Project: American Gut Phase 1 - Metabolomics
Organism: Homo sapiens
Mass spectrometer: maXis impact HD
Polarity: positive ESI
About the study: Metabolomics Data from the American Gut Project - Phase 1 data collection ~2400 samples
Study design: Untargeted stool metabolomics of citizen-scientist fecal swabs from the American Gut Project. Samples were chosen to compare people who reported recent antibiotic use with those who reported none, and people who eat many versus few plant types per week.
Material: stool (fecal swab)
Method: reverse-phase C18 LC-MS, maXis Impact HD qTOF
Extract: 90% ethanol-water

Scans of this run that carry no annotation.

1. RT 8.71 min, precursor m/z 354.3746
354.375 (100), 123.126 (16), 284.296 (9), 113.962 (7), 128.139 (5), 352.168 (5)

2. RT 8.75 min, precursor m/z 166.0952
166.097 (100), 124.085 (85), 125.070 (13), 150.066 (6), 85.048 (4), 150.104 (4), 84.046 (4)

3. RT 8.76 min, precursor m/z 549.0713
117.091 (100), 175.130 (38), 146.111 (38), 233.175 (32), 547.398 (27), 211.041 (21), 199.166 (19), 168.046 (16), 108.085 (16), 282.277 (16), 379.234 (15), 227.198 (13), 124.936 (13), 159.134 (12), 311.290 (12), 466.354 (12), 118.093 (11), 355.243 (11)

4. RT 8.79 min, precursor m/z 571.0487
571.050 (100), 166.128 (31), 267.184 (27), 567.490 (22), 124.083 (22), 569.333 (22), 186.122 (21), 313.289 (19), 545.371 (19), 117.092 (18), 305.071 (18), 540.005 (17), 81.030 (17), 215.130 (17), 567.450 (17), 175.142 (16), 87.041 (16), 311.310 (16)

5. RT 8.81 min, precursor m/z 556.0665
553.406 (100), 554.411 (49), 186.125 (21), 175.135 (19), 117.089 (15), 215.144 (14), 291.220 (14), 233.171 (12), 244.164 (9), 221.152 (8), 157.104 (7), 81.030 (6), 124.086 (6), 429.282 (6), 115.072 (6), 224.167 (5), 190.896 (4), 554.487 (4)

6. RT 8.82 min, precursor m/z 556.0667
117.092 (100), 553.413 (100), 186.125 (53), 215.149 (44), 81.032 (41), 175.131 (41), 233.175 (40), 157.105 (38), 291.214 (29), 244.165 (20), 111.115 (18), 234.175 (16), 87.042 (16), 554.419 (16), 97.063 (15), 173.114 (12), 190.901 (12), 553.520 (12)

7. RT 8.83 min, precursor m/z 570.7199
570.718 (100), 81.030 (14), 343.245 (10), 257.218 (9), 85.104 (8), 157.123 (8), 555.459 (8), 87.043 (8), 238.935 (8), 266.282 (8), 382.835 (8), 400.350 (8), 255.148 (7), 165.090 (7), 117.086 (7), 231.191 (7), 511.440 (7), 568.386 (7)

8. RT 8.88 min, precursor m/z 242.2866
242.283 (100), 85.101 (10), 182.155 (5), 225.060 (3), 223.858 (3), 185.957 (2)

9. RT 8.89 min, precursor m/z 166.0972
166.095 (100), 124.085 (42), 125.070 (9), 148.089 (4), 125.091 (3), 151.011 (3), 85.036 (2), 120.082 (2), 124.060 (2), 150.059 (2), 123.050 (2), 126.043 (2), 142.965 (2), 83.060 (1)

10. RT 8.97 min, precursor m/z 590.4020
590.406 (100), 587.397 (31), 310.317 (28), 244.161 (22), 584.888 (19), 81.030 (17), 186.121 (17), 502.803 (12), 327.344 (11), 568.448 (11), 175.133 (11), 560.014 (11), 587.048 (10), 495.239 (10), 588.528 (10), 385.739 (9), 456.977 (9), 181.951 (9)

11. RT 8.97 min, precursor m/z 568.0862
117.089 (100), 282.277 (71), 565.565 (53), 175.130 (39), 566.572 (27), 310.313 (26), 108.085 (23), 159.138 (16), 233.174 (16), 146.112 (14), 311.313 (12), 108.004 (11), 115.075 (10), 483.346 (10), 118.093 (9), 189.069 (9), 327.338 (9), 77.056 (9)

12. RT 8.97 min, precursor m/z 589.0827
586.049 (100), 558.023 (42), 587.393 (40), 586.395 (37), 310.312 (36), 371.744 (32), 389.243 (32), 117.087 (30), 585.476 (28), 477.000 (28), 572.473 (26), 175.130 (25), 267.174 (25), 327.340 (24), 115.074 (23), 213.790 (23), 371.204 (23), 531.248 (22)
